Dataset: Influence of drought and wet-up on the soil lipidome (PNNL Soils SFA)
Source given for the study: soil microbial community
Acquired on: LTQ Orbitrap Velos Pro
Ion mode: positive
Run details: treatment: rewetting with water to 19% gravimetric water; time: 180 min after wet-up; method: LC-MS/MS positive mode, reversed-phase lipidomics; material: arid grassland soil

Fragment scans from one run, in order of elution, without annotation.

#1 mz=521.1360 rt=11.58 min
TALL (over 33%): 453.3506,503.3956,505.0657
MEDIUM (8 to 33%): 281.0455,282.0145,282.9635,397.2170,465.3552,502.4448
SHORT (up to 8%): 299.0485,329.1679,385.2177,451.3521,452.7013

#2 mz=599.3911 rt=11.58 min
TALL (over 33%): 275.1044,315.0981,331.1149,387.1824,391.1613,399.1600,455.2621,475.2124,531.3218,581.4482
MEDIUM (8 to 33%): 359.1660,371.2612,463.2405,580.5141

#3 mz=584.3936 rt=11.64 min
TALL (over 33%): 411.2039,461.2921,479.3161,498.7266,499.3425,565.4580,566.4764,567.3425
MEDIUM (8 to 33%): 379.1883,393.2237,417.2617,516.3184,548.5156,549.4348

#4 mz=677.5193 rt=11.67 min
TALL (over 33%): 564.4386,578.4308
MEDIUM (8 to 33%): 231.1032,344.2156,447.3847,546.4281
SHORT (up to 8%): 213.1027,465.3801,560.4851,649.5120,659.5461

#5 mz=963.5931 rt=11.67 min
TALL (over 33%): 513.2396,892.5150,935.6266,945.6171
MEDIUM (8 to 33%): 311.0631,424.1393,451.2856,614.3786,632.4322,761.5048,779.4742,874.5366
SHORT (up to 8%): 283.0700,469.4163

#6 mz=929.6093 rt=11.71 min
TALL (over 33%): 479.3152,858.6779,901.6611,911.6596
MEDIUM (8 to 33%): 277.1316,390.2494,451.4133,614.4525,632.4117,727.5195,745.5344,840.5980,858.0778
SHORT (up to 8%): 816.5667

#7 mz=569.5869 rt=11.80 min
TALL (over 33%): 284.2411,285.2188,286.2193,501.3199,551.3882
MEDIUM (8 to 33%): 483.3226,552.4034
SHORT (up to 8%): 365.2299,427.2574,445.2536,499.3774,500.3862,513.2933,533.3860

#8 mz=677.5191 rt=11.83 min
TALL (over 33%): 564.4102
MEDIUM (8 to 33%): 231.0894,344.2087,447.3201,546.3887,578.4818,659.5095
SHORT (up to 8%): 213.0530,465.3480,560.4327,577.8470,641.5259,649.5088,658.5831

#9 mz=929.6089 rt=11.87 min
TALL (over 33%): 479.2991,858.5804,901.6640,911.6907
MEDIUM (8 to 33%): 277.0862,390.3132,614.4565,632.5759,727.5874,745.5164,840.6003
SHORT (up to 8%): 451.4120,469.4494,816.6492

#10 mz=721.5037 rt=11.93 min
TALL (over 33%): 703.5465
MEDIUM (8 to 33%): 619.3586,653.2485,685.5396,702.6180
SHORT (up to 8%): 581.4268,585.3271,597.3864,635.4394,637.3106,663.4486,665.4111,675.6757,704.4527

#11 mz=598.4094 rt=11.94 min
TALL (over 33%): 513.3416,580.4985,581.3657
MEDIUM (8 to 33%): 393.2129,411.2177,461.2959,479.3271,512.5643,579.4123
SHORT (up to 8%): 417.3680,435.3266,443.2455,495.3147,563.4617

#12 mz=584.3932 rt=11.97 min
TALL (over 33%): 461.3209,499.2264,566.4957,567.3856
MEDIUM (8 to 33%): 379.2225,393.2222,411.2400,417.3308,435.3249,443.3176,479.2910,516.4218,549.4179,565.4974

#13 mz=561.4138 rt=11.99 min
TALL (over 33%): 176.9842
MEDIUM (8 to 33%): 144.9319,543.4053
SHORT (up to 8%): 367.2480,493.4120,542.5422

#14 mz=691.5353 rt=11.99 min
TALL (over 33%): 578.4803
MEDIUM (8 to 33%): 245.1889,560.4847,673.5955
SHORT (up to 8%): 227.1456,358.2754,447.3839,465.3801,550.5403,663.5167,672.5770

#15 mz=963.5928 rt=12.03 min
TALL (over 33%): 513.2668,892.5560,935.6318
MEDIUM (8 to 33%): 283.0899,311.0970,424.2405,451.3765,614.4250,632.4323,761.4787,779.5458,874.6664,945.6783
SHORT (up to 8%): 495.2860

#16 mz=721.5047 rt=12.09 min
TALL (over 33%): 703.6099
MEDIUM (8 to 33%): 619.3224,653.3549,665.3958,685.6711,702.8068,704.5793
SHORT (up to 8%): 569.4130,581.4195,585.3218,597.4765,635.4662,637.5062,663.4207

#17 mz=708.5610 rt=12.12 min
TALL (over 33%): 663.4384,690.5858
MEDIUM (8 to 33%): 640.4072,672.6043,689.6201,691.5825
SHORT (up to 8%): 346.2716,584.4372,607.4585,639.4349,650.4926,652.3821,673.6793,680.5120

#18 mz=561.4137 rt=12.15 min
TALL (over 33%): 177.0070
MEDIUM (8 to 33%): 144.9794,543.4450
SHORT (up to 8%): 195.0769,367.3471,493.4367,499.3712,542.7172

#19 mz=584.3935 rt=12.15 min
TALL (over 33%): 411.2154,499.3134,566.5117,567.3621
MEDIUM (8 to 33%): 343.1551,393.2305,417.3378,443.3071,461.3404,479.3053,481.2846,498.5269,549.3824,565.5051

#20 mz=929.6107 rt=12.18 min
TALL (over 33%): 479.3010,727.5005,745.4785,858.6005,901.6776,911.6368
MEDIUM (8 to 33%): 277.1650,390.2392,451.3787,614.4332,632.4445,816.5841,840.7678
SHORT (up to 8%): 249.1136

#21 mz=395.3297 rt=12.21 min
TALL (over 33%): 395.3351
MEDIUM (8 to 33%): 159.1163,311.2359,377.3193
SHORT (up to 8%): 95.0849,97.1006,109.1007,123.1164,133.1008,145.1008,147.1165,213.1632,269.2256,293.2254

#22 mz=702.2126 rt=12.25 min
TALL (over 33%): 665.6298,666.8124,683.6297,684.6024
MEDIUM (8 to 33%): 371.0129,429.1495,445.0400
SHORT (up to 8%): 223.0237,297.0041,355.0550,561.5577,633.5037,673.5526,685.5777

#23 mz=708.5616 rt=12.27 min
TALL (over 33%): 690.5878,708.5640
MEDIUM (8 to 33%): 640.4172,663.6283,672.5364,689.7433,691.6134
SHORT (up to 8%): 322.1986,620.3326,639.5756,650.5749,652.3754,662.8042,673.6639

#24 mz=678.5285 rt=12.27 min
TALL (over 33%): 660.6445
MEDIUM (8 to 33%): 371.3577,565.4957,579.5311,642.5110,659.6964,661.5565
SHORT (up to 8%): 372.3807,561.5690,578.4746,610.5424,620.6313,646.5720,650.6672

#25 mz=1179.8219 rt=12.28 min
TALL (over 33%): 1161.7856
MEDIUM (8 to 33%): 731.6135,1103.8621,1121.9775,1135.7577,1143.8693,1147.9597,1162.7070
SHORT (up to 8%): 627.9299,949.7461,1119.9900,1123.8374,1136.8529,1170.6932

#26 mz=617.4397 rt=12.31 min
TALL (over 33%): 177.0014
MEDIUM (8 to 33%): 144.9862,599.5110
SHORT (up to 8%): 251.0701,543.4908,549.2775

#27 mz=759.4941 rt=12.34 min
TALL (over 33%): 485.2847
MEDIUM (8 to 33%): 257.1646,349.2541,553.3210,701.6251,740.7650,741.6179
SHORT (up to 8%): 210.9846,275.2344,567.3392,623.5215,665.6188,683.6041,723.6477

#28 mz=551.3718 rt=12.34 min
TALL (over 33%): 358.2081,359.2117,533.2783
MEDIUM (8 to 33%): 277.1426,292.1611,293.1386,342.2145,343.2162,357.2052,409.2327,426.2701,427.2367,427.2841,483.2986

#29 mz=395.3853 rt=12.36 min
TALL (over 33%): 377.3217
MEDIUM (8 to 33%): 118.0706,241.1093,255.2014,269.1139,283.1695,297.1979,311.1892,325.2570,359.3096
SHORT (up to 8%): 159.0682,213.1475,339.3514,378.3655

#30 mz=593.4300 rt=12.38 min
TALL (over 33%): 535.3410,575.4922
MEDIUM (8 to 33%): 525.3505,574.8009
SHORT (up to 8%): 467.4430,533.4758,535.9587,537.3995,547.4269,557.5270,565.4136,576.2959

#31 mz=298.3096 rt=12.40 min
TALL (over 33%): 280.2316,281.1796
MEDIUM (8 to 33%): 200.1212,256.2183
SHORT (up to 8%): 125.1140,182.0031,183.1450,242.1794,252.3101,255.1000,257.0235,263.2994,268.1677,269.2911

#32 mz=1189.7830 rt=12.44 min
TALL (over 33%): 927.5982,1171.8269
MEDIUM (8 to 33%): 828.4700,909.6821
SHORT (up to 8%): 1077.8033,1087.9935,1121.8887,1129.9305,1131.8975,1135.8079,1145.8314,1153.8667,1157.5947,1172.9734

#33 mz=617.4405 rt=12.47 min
TALL (over 33%): 177.0034,599.5162
MEDIUM (8 to 33%): 144.9566,549.3406
SHORT (up to 8%): 251.0587,423.4322,481.3763,493.3132,531.4892,543.4449,547.3214,561.4858,581.4715,598.8294

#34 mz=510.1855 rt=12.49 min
TALL (over 33%): 461.0901
MEDIUM (8 to 33%): 237.0296,239.0043
SHORT (up to 8%): 238.0224

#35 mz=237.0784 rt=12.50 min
TALL (over 33%): 219.2053
MEDIUM (8 to 33%): 151.0169,177.1113,195.0648
SHORT (up to 8%): 121.1366,135.0141,137.1594,149.0715,155.0859,169.0603,179.0181,181.1318,201.2017,218.0863

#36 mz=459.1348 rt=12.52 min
TALL (over 33%): 237.0788
MEDIUM (8 to 33%): 163.0603,221.0841,355.0694
SHORT (up to 8%): 149.0446,266.9987,281.0506,285.0090,299.0611

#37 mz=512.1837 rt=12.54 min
TALL (over 33%): 237.0786,238.0793,239.0754
MEDIUM (8 to 33%): 240.0761,241.0716
SHORT (up to 8%): 153.1392,212.2354,230.0937,313.0975,324.2643,504.3636

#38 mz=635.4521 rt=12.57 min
TALL (over 33%): 567.4077,617.4738
MEDIUM (8 to 33%): 511.3824,599.5589,616.7690,618.4479
SHORT (up to 8%): 499.3256,533.2169,547.4152,549.3688,566.5922,577.4011,579.4017,607.5741

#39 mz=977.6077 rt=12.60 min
TALL (over 33%): 513.2963,775.4927,906.6586,949.6765,959.7105
MEDIUM (8 to 33%): 311.0671,424.2216,465.3995,582.3513,628.4474,646.4437,793.4753,888.6572,958.9479

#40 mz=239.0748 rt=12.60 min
TALL (over 33%): 221.1796
MEDIUM (8 to 33%): 169.0486,183.0755
SHORT (up to 8%): 89.0452,97.0443,119.0598,124.9426,141.0859,177.1900,195.1498,210.9087,220.1126,233.0984

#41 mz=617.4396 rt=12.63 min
TALL (over 33%): 176.9936
MEDIUM (8 to 33%): 144.9563,251.0334
SHORT (up to 8%): 543.4450,599.5204

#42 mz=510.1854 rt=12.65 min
TALL (over 33%): 461.1060
MEDIUM (8 to 33%): 237.0012,239.0461
SHORT (up to 8%): 237.9899,460.3200,492.3999

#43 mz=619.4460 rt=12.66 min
TALL (over 33%): 177.0541,178.0575,619.4458
MEDIUM (8 to 33%): 179.0595
SHORT (up to 8%): 145.0281,146.0313,195.0646

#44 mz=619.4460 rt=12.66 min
TALL (over 33%): 176.9870,177.9766
MEDIUM (8 to 33%): 144.9407,145.9516,178.9759,251.0317,252.0349,601.4504
SHORT (up to 8%): 253.0615,425.4425,495.2769,545.4221,551.3846,563.2386

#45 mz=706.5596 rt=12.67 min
TALL (over 33%): 687.6685,688.6368
MEDIUM (8 to 33%): 670.6517,671.6882
SHORT (up to 8%): 689.6306

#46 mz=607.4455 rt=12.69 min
TALL (over 33%): 549.3829,589.4859
MEDIUM (8 to 33%): 588.5008
SHORT (up to 8%): 334.1859,352.2234,353.2525,481.2885,548.1403,551.3387,571.4954

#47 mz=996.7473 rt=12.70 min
TALL (over 33%): 978.6072
MEDIUM (8 to 33%): 960.6589,961.7640,964.8019,979.7852
SHORT (up to 8%): 544.5433,718.2932,860.5754,910.6477,928.6774,936.7203,938.6301,950.6356,965.8863

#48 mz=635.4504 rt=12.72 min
TALL (over 33%): 617.4597
MEDIUM (8 to 33%): 511.3153,567.4799,618.5187
SHORT (up to 8%): 308.2308,343.3368,443.3861,495.3331,499.3078,547.4887,549.4101,566.5836,599.4317,603.4041

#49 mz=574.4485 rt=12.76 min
TALL (over 33%): 334.2232,556.4892,574.4562
MEDIUM (8 to 33%): 258.1886,352.2017,555.5031
SHORT (up to 8%): 504.3343,505.3291,518.3780,557.4212

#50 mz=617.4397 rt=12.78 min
TALL (over 33%): 176.9820
MEDIUM (8 to 33%): 144.9211,251.0235,599.4756
SHORT (up to 8%): 423.4142,543.4224,549.3629

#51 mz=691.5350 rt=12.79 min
TALL (over 33%): 578.4645,592.4843,673.5798
MEDIUM (8 to 33%): 231.1286,344.2507,461.3982,560.4189
SHORT (up to 8%): 245.1565,358.2398,447.4619,574.4172,655.5718,663.4992,672.6855

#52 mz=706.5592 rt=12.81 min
TALL (over 33%): 687.6266,688.5981
MEDIUM (8 to 33%): 670.6260
SHORT (up to 8%): 411.3768,425.4863,427.3926,441.3329,481.3680,509.4197,593.4982,669.7495,671.7074,678.6767,689.6300

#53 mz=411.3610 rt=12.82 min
TALL (over 33%): 393.3300
MEDIUM (8 to 33%): 289.0883,341.2577,355.1906,392.3932
SHORT (up to 8%): 157.0399,271.1992,275.1815,285.1349,287.1848,327.2040,375.3484,383.3265,394.3101

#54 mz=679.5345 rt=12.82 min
TALL (over 33%): 566.4270
MEDIUM (8 to 33%): 245.1462,548.4668,661.5874
SHORT (up to 8%): 227.1246,358.2725,435.3800,453.2969,538.3857,567.1749,651.5511,660.7552,679.5355

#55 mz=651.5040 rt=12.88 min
TALL (over 33%): 538.4048
MEDIUM (8 to 33%): 449.3873,520.4752,633.4809
SHORT (up to 8%): 203.0723,316.2010,623.4601

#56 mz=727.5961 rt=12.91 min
TALL (over 33%): 372.3742,646.5914,709.6919
MEDIUM (8 to 33%): 250.1751,373.3599,606.5490,628.6074,678.6272,708.8166
SHORT (up to 8%): 252.1705,498.4489,578.5354,691.7318,710.6398

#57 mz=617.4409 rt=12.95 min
TALL (over 33%): 177.0253,599.5380
MEDIUM (8 to 33%): 145.0005,251.0775,549.4244
SHORT (up to 8%): 421.2614,423.4586,481.3269,493.2904,543.4504,561.3867,575.5615,581.5768,598.8056

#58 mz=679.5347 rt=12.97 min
TALL (over 33%): 566.4178
MEDIUM (8 to 33%): 245.1103,358.2567,548.4240,661.5937
SHORT (up to 8%): 227.0969,435.3587,453.4391,538.3104,567.0820,580.4741,651.5703

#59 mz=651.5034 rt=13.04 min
TALL (over 33%): 538.4410
MEDIUM (8 to 33%): 449.3667,520.5441,583.3642,633.4943
SHORT (up to 8%): 203.0976,316.2000,623.4970

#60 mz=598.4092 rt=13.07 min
TALL (over 33%): 513.2395,580.5212,581.3865
MEDIUM (8 to 33%): 343.1506,393.2585,411.2306,445.1697,461.3129,479.3062,562.3566,563.3811,579.4819
SHORT (up to 8%): 443.2770,495.4006

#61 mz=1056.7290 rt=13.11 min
TALL (over 33%): 643.3922,661.3823,1038.7303
SHORT (up to 8%): 592.3203,625.4361,675.4515,679.4985,873.7104,891.7359,1020.7706,1039.7767

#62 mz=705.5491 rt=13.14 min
TALL (over 33%): 592.5022
MEDIUM (8 to 33%): 245.1451,358.2206,461.4076,574.5326,591.8702,687.5814
SHORT (up to 8%): 227.1330,479.3535,564.5231,593.1420,669.6368,677.5070,686.5834

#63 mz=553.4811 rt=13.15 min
TALL (over 33%): 461.4672,535.5303
MEDIUM (8 to 33%): 443.4864,485.3699
SHORT (up to 8%): 247.1822,281.2212,349.1855,427.3449,441.3521,467.4736,497.2605,517.4830,534.6770,536.5336

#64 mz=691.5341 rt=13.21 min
TALL (over 33%): 592.4640
MEDIUM (8 to 33%): 385.3842,475.4175,574.5065,578.5356,673.5852
SHORT (up to 8%): 213.1149,217.1284,330.2347,655.5945,663.6025,672.7205

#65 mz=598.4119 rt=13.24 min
TALL (over 33%): 332.2096,516.4863,580.4855,581.4409
MEDIUM (8 to 33%): 513.3268,579.5102
SHORT (up to 8%): 393.2337,411.2699,441.2593,461.3830,479.2934,518.5190,553.3716,562.4970

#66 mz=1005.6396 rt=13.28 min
TALL (over 33%): 892.5497
MEDIUM (8 to 33%): 555.3088,761.5527,779.4960,874.5856,977.7185,987.7199
SHORT (up to 8%): 311.0623,424.1340,451.4114,614.4717,632.4000,893.3895,986.7778

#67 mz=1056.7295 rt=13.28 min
TALL (over 33%): 465.3675,550.4568,643.3793,1056.7395
MEDIUM (8 to 33%): 132.1011,187.1443,201.1235,215.1384,296.1971,368.3501,396.3448,512.2866,578.4501,625.3718

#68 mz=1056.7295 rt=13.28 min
TALL (over 33%): 643.5070,661.4080,1038.8750
MEDIUM (8 to 33%): 647.3674
SHORT (up to 8%): 592.4875,625.5216,629.3672,642.7920,662.1596,675.4703,891.7870,1024.8782,1038.1583,1039.8815

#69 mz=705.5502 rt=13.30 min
TALL (over 33%): 592.4426
MEDIUM (8 to 33%): 245.1241,358.2618,461.3668,574.4486,687.5678
SHORT (up to 8%): 227.1031,479.3150,564.5131,593.0861,669.6324,677.5829,686.6873

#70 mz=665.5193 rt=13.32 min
TALL (over 33%): 552.4169,647.5731
MEDIUM (8 to 33%): 217.0936,330.2250,401.3824,449.3864,534.4747,566.5160,580.5364,646.8462
SHORT (up to 8%): 384.3519,597.4318,609.4515,637.4336

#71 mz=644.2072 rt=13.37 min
TALL (over 33%): 373.0613,595.0893
MEDIUM (8 to 33%): 355.0793,356.9859,371.0016,372.0431,447.0862,608.7141,609.3362,625.5888,626.5199
SHORT (up to 8%): 222.9907,356.0493,593.9154

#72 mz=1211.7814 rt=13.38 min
TALL (over 33%): 826.4795,936.5555,1083.6970,1193.7933
MEDIUM (8 to 33%): 536.3575,676.4407,713.4127,823.4983,1083.0596
SHORT (up to 8%): 585.4929,937.6856,1165.8959,1175.6581,1179.9237

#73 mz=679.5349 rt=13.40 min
TALL (over 33%): 580.4346
MEDIUM (8 to 33%): 231.1033,344.2285,449.3778,562.4615
SHORT (up to 8%): 227.0834,467.3400,552.4194,566.4703,581.1111,651.4803,660.8408,661.5623

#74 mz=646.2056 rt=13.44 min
TALL (over 33%): 597.1939,628.5563
MEDIUM (8 to 33%): 357.0444,358.0784,359.1236,373.2134,374.0987,375.0572,381.4398,447.1614,449.1889,596.4470,611.1402,627.6044

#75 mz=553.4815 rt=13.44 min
TALL (over 33%): 461.4600,535.4973
MEDIUM (8 to 33%): 443.4423,536.4755
SHORT (up to 8%): 485.3824,534.6854

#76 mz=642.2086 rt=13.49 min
TALL (over 33%): 237.0787,355.0691
MEDIUM (8 to 33%): 223.0626,266.9990,281.0498,285.0054,299.0601,341.0170
SHORT (up to 8%): 166.1026,297.0813,317.8293,359.0278,429.0898,614.1956

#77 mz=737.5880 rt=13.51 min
TALL (over 33%): 718.5925,719.5406
MEDIUM (8 to 33%): 679.5107,701.5712,720.4936
SHORT (up to 8%): 635.4548,669.5380,683.4995,691.5854,692.5848,693.6058,700.8520,702.5309,709.5075

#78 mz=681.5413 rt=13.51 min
TALL (over 33%): 403.1487,422.3811,423.3843,450.3759,451.3793,645.6281
MEDIUM (8 to 33%): 322.2117,381.3829,421.2798,421.3780,449.3727
SHORT (up to 8%): 199.1800,209.1285,231.1699

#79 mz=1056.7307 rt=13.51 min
TALL (over 33%): 643.4076,661.4042
MEDIUM (8 to 33%): 1038.7203
SHORT (up to 8%): 592.3906,625.3606,891.7515

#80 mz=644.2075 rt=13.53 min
TALL (over 33%): 595.1288
MEDIUM (8 to 33%): 355.1328,356.0957,357.0066,371.0022,372.0910,373.0849,447.1562,594.2518,609.0952,625.5691,626.5145
SHORT (up to 8%): 223.0194,225.0763

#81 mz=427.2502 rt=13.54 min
TALL (over 33%): 427.2502
MEDIUM (8 to 33%): 179.0007,194.9957,247.0633,261.0789,263.0579
SHORT (up to 8%): 164.9850,180.9800,197.0114,210.9906,265.0737,277.0735,279.0891,329.1411

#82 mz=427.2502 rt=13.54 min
TALL (over 33%): 178.9422,246.9686,260.9708,329.0648
MEDIUM (8 to 33%): 194.9207,263.0168,276.9824,278.9740,345.1410,347.1180,409.3305
SHORT (up to 8%): 165.0122,265.0116,371.2720

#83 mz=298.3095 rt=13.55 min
TALL (over 33%): 214.2123,228.2432,242.2186,256.2660,280.2766,281.2592
MEDIUM (8 to 33%): 97.0570,144.1037,165.2139,170.1638,172.2166,198.2210,252.1971,270.2044

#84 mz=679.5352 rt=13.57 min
TALL (over 33%): 566.4041,580.4195
MEDIUM (8 to 33%): 231.0922,344.2076,449.3430,548.4113,562.4387
SHORT (up to 8%): 213.0707,467.3632,567.0761,581.1453,651.5229,661.5199

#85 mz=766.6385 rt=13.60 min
TALL (over 33%): 679.5162,748.6330
MEDIUM (8 to 33%): 708.5560,730.6229,747.7831,749.5620
SHORT (up to 8%): 231.1586,385.3276,604.5839,698.5276,703.6453,731.5687,734.5820,738.7527

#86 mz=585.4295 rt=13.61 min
TALL (over 33%): 471.3250,483.3249,567.4192
MEDIUM (8 to 33%): 307.1285,334.2407
SHORT (up to 8%): 268.2632,283.2052,335.2435,375.2316,387.2314,415.2624,457.3098,511.3563,525.3710

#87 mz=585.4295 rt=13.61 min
TALL (over 33%): 567.4982
MEDIUM (8 to 33%): 471.4044,566.8331
SHORT (up to 8%): 307.1386,334.2768,483.3419,489.3983,511.4567,568.2224

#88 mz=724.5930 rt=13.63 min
TALL (over 33%): 231.1699,421.3781,449.3728
MEDIUM (8 to 33%): 132.1015,185.1645,186.1485,213.1591,227.1748,466.3990,467.3832,520.4464,578.5324
SHORT (up to 8%): 199.1800,413.2741

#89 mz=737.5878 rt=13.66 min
TALL (over 33%): 718.7449,719.6068
MEDIUM (8 to 33%): 679.5635,701.6097,720.6092
SHORT (up to 8%): 669.4543,677.5880,678.7495,691.5230,692.6075,693.6221,702.4689,705.6694,709.5942

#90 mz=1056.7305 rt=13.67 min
TALL (over 33%): 643.3861,661.3851,1038.7277
MEDIUM (8 to 33%): 647.3599
SHORT (up to 8%): 592.4343,625.4155,629.3621,662.4116,679.4787,873.6871,891.6017,1039.9506

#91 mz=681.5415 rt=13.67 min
TALL (over 33%): 381.3835,421.3779,422.3811,423.3843,450.3759,451.3796,645.6282
MEDIUM (8 to 33%): 100.1116,185.1644,209.1279,308.1965,322.2113,364.3570,449.3720
